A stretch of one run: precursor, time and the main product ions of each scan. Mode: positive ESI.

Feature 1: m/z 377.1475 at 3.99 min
90.0127:10 140.1011:11 146.8238:11 182.0118:19 204.9698:10 246.8978:12 251.0473:28 269.1794:10 291.0984:43 319.0944:100

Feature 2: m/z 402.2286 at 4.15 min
285.1219:13 296.3119:17 329.2374:27 342.1934:32 344.1188:28 356.3046:28 358.1049:13 366.3329:36 384.1236:100 385.2101:47

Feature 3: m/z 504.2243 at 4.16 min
148.9587:100 321.0650:6 365.0736:17 486.2608:9 487.1463:39

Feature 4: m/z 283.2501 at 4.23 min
116.0709:100 194.0100:25

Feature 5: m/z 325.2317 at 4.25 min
144.1068:12 187.1538:12 207.2178:16 225.1960:12 241.1675:14 243.1967:20 267.0549:9 289.1673:9 307.2003:100 308.3372:14

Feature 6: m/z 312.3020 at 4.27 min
142.9656:9 221.1751:10 239.0659:8 252.1908:10 268.2417:9 276.3071:8 277.1139:12 280.2286:11 294.2388:100 295.3001:55

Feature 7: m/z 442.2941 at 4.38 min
104.1072:100 184.0740:15 442.2944:59

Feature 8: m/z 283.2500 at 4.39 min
116.0931:11 117.0404:20 195.2522:6 196.1261:6 240.1663:5 248.2867:11 249.2534:28 252.1186:23 266.0856:100 267.1965:66

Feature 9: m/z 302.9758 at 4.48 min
198.0807:29 205.1400:13 215.2220:17 220.0920:12 247.2754:23 256.0638:37 257.2394:100 267.2686:21 284.2360:27 285.1798:88

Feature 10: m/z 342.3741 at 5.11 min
260.9324:58 266.2312:94 268.2418:21 269.2635:10 282.3521:21 299.3071:18 314.2685:25 315.2165:21 324.3062:100 325.3018:42

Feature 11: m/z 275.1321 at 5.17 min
173.0488:100 200.9004:26 215.0921:69 242.9297:35

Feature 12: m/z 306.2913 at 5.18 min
125.0851:29 207.1462:91 232.0190:33 250.1415:100 264.1612:24 275.1560:29 278.2721:48 287.1891:27 288.2617:46 289.1292:32

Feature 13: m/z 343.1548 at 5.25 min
147.0899:4 163.0126:100 261.1596:5 269.0876:5 277.2744:4 284.8346:7 297.2322:5 311.1234:10 315.2474:5 325.3013:29

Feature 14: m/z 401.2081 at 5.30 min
109.1268:9 284.0015:14 295.1138:19 341.1536:15 343.3376:10 355.2460:11 359.7792:9 365.3019:27 383.1882:100 384.3957:8

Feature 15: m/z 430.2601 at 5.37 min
117.1144:23 330.9542:20 370.2281:21 372.2113:39 373.1782:27 389.2756:24 411.2478:26 412.2418:99 413.2840:100 421.1191:51

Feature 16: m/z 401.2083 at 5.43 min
283.8966:9 285.0926:10 291.3357:16 295.1939:9 300.2408:8 301.3756:16 302.3571:12 306.9233:12 343.2980:11 383.3570:100

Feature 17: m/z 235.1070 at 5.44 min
151.0332:6 152.0370:6 153.0290:18 235.1064:100

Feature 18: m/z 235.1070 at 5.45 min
98.1067:4 135.1707:6 152.1805:7 153.1670:19 163.2116:7 177.1914:6 194.0386:100 217.1118:16

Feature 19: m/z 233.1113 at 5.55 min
149.1141:3 151.0716:100 173.1138:18 187.2157:9 191.1558:4 200.9539:4 215.1290:43 217.8077:11

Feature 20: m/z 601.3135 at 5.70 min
227.1315:41 228.2436:14 255.2199:17 510.1302:12 544.1664:23 570.1173:9 583.5864:11 584.6341:100 585.3413:14 593.3232:36

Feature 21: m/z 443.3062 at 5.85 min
117.0769:100 145.0861:10 384.4214:16 385.2400:50 387.0549:31 402.3886:23 424.3711:19 425.4059:51 426.3597:24 434.1982:7

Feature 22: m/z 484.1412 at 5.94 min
167.9402:33 271.9947:20 287.1158:6 301.1765:15 302.1309:100 333.1049:13 380.0344:7 436.1700:44 466.1869:7 467.3087:13

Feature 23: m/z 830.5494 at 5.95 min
227.1537:48 812.8712:21 813.5760:100

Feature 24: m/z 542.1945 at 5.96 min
184.0236:69 227.1749:7 342.2305:8 388.3456:7 469.4771:7 482.2244:5 483.2991:6 484.1604:14 524.3206:100 525.3672:53

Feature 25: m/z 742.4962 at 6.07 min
227.1769:47 724.6804:13 725.5240:100

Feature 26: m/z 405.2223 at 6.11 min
123.1191:4 249.1119:3 299.0711:5 327.1482:100 328.1451:4 345.2406:7 347.0916:17 369.2495:9 387.0787:32 396.4533:32

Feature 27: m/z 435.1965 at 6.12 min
105.0010:100 301.1323:17 303.1522:88 329.1709:10 331.1098:4 357.2118:4 407.3168:5 417.2211:18

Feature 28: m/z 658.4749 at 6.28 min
227.1863:85 359.1889:4 641.3240:100 641.9530:87

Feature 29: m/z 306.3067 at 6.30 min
91.0446:15 92.0584:6 212.1962:48 213.1854:100

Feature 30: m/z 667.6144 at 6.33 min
133.0862:38 146.8940:4 177.1130:15 255.2329:100 283.1765:5 287.1512:6 304.3086:6 305.2873:5 398.0269:4 584.3189:4

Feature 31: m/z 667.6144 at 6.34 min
255.1778:40 256.2533:5 304.2255:24 605.7092:5 636.7977:3 650.2723:100 650.9047:26 658.8604:19

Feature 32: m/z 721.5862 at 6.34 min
353.1400:58 602.7870:76 661.3775:87 683.6520:73 695.4826:90 696.1782:74 703.4050:100 704.5204:68 705.9080:74 719.4805:74

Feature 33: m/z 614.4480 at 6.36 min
359.1984:4 597.1819:99 597.9268:100

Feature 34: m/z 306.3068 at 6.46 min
91.0659:13 92.1252:7 212.2456:47 213.2258:100

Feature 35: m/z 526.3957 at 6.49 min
227.1944:31 509.3634:100 510.0362:37

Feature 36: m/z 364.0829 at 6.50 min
105.1224:34 165.0623:30 260.1016:73 281.1372:31 282.2386:33 290.3552:30 318.3454:35 345.3834:54 346.3651:100 347.3837:90

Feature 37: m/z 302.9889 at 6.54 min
179.0500:4 223.0792:37 224.1092:100 225.1557:15 247.2213:5 257.2155:22 285.2441:10

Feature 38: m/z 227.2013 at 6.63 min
81.1069:9 163.1544:8 165.1489:20 167.1649:10 169.1793:13 171.1393:16 182.1152:8 185.1688:11 209.1423:100 210.2235:17

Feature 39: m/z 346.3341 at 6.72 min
81.0360:9 95.0481:10 97.0784:9 111.1168:9 121.0525:22 135.0652:32 149.0960:15 254.2560:61 272.2983:100 328.2920:16

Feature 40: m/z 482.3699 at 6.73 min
184.0380:10 227.1719:18 464.4110:16 465.3202:100

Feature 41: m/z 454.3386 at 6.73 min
103.0032:6 229.1530:6 235.1207:4 273.1820:11 297.1593:14 437.2898:100

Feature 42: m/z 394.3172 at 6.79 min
151.0971:7 155.0112:5 227.2014:100 334.3861:3

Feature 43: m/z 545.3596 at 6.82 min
184.0103:22 185.1110:7 346.4075:19 402.2888:4 463.2600:4 485.2937:10 486.2979:3 527.4039:100 528.4307:3

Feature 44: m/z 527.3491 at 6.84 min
255.2138:100 256.2677:16 327.3072:8 386.3810:12 453.4615:7 508.5234:82 509.4489:76 510.4328:46 518.3027:36 518.9907:16

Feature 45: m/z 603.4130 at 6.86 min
471.7950:9 484.2307:23 502.4786:12 527.3953:15 545.2686:22 554.4003:11 571.3525:40 584.7943:17 585.4519:100 586.3019:48

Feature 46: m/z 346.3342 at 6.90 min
93.0892:6 121.0409:7 135.1629:8 136.1217:10 217.0063:69 219.1403:100 254.3132:15 272.2810:24 328.2393:17 329.1468:16

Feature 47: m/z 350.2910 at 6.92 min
115.0941:7 133.1047:12 135.0843:5 143.0888:9 171.1206:100 218.1579:7 227.2023:3

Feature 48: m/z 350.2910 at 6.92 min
171.0140:19 218.0638:21 332.1768:9 333.1819:100

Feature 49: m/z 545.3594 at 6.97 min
184.0743:30 346.3685:9 379.1724:14 381.1583:11 485.1421:43 487.2986:18 523.3394:14 527.3798:100 528.4709:30 534.1320:9

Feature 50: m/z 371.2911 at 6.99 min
129.0171:32 147.0341:25 241.0291:40 259.1959:84 265.1711:52 309.2774:60 326.3099:20 329.2954:19 353.3086:100 354.3206:35

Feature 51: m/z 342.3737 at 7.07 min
115.1155:63 186.1662:30 202.2066:22 267.2788:27 282.2071:70 300.3313:55 306.1486:22 314.3860:26 324.3173:100 325.2679:31

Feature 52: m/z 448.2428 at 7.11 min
194.1655:23 343.0703:34 348.6629:66 359.1954:17 386.2812:27 388.2108:15 390.1497:25 430.2420:96 431.2786:43 439.8226:100

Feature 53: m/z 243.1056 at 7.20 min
106.0653:32 148.0145:23 155.0881:25 157.0242:21 167.1117:21 173.0968:21 243.1027:100

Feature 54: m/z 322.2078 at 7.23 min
105.0702:100 106.0735:94 107.0766:19 141.0584:3 154.9202:3 167.9931:4 172.2007:3 176.9689:4 178.7957:3 304.2070:6

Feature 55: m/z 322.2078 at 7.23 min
105.0467:32 106.0556:38 121.0137:18 122.0051:21 123.0904:10 197.1165:30 198.1020:88 199.0774:79 304.2476:23 305.1550:100

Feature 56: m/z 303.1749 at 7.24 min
197.1372:15 198.1319:13 224.2050:50 225.1291:86 245.2505:8 247.1405:13 257.2583:52 267.1849:9 285.3327:49 288.2835:100

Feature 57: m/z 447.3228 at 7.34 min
182.0079:10 281.2923:3 348.8638:7 403.3695:3 412.2561:3 413.4145:8 430.4832:33 431.4676:21 439.8914:100

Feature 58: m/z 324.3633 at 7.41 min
184.2301:25 189.2363:9 203.1971:8 236.1631:11 254.2842:8 265.9802:10 296.3326:15 297.2589:7 306.3376:100 307.3596:35

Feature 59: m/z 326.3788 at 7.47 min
186.2225:10 326.3792:100

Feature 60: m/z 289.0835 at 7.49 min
123.1136:11 183.1237:11 207.0146:21 227.2672:26 243.3080:26 253.2665:39 255.0749:100 271.2349:47 272.1438:43 273.0523:10

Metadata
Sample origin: Homo sapiens
Acquired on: LTQ Orbitrap Velos
Study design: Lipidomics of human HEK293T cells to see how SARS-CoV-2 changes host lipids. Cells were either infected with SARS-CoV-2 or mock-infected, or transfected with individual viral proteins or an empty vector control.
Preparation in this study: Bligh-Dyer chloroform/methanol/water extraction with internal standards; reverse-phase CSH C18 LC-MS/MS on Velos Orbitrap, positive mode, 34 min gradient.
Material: cells
Strain: HEK293T-ACE2
Treatment: SARS-CoV-2 infection (USA-WA1/2020)
Project: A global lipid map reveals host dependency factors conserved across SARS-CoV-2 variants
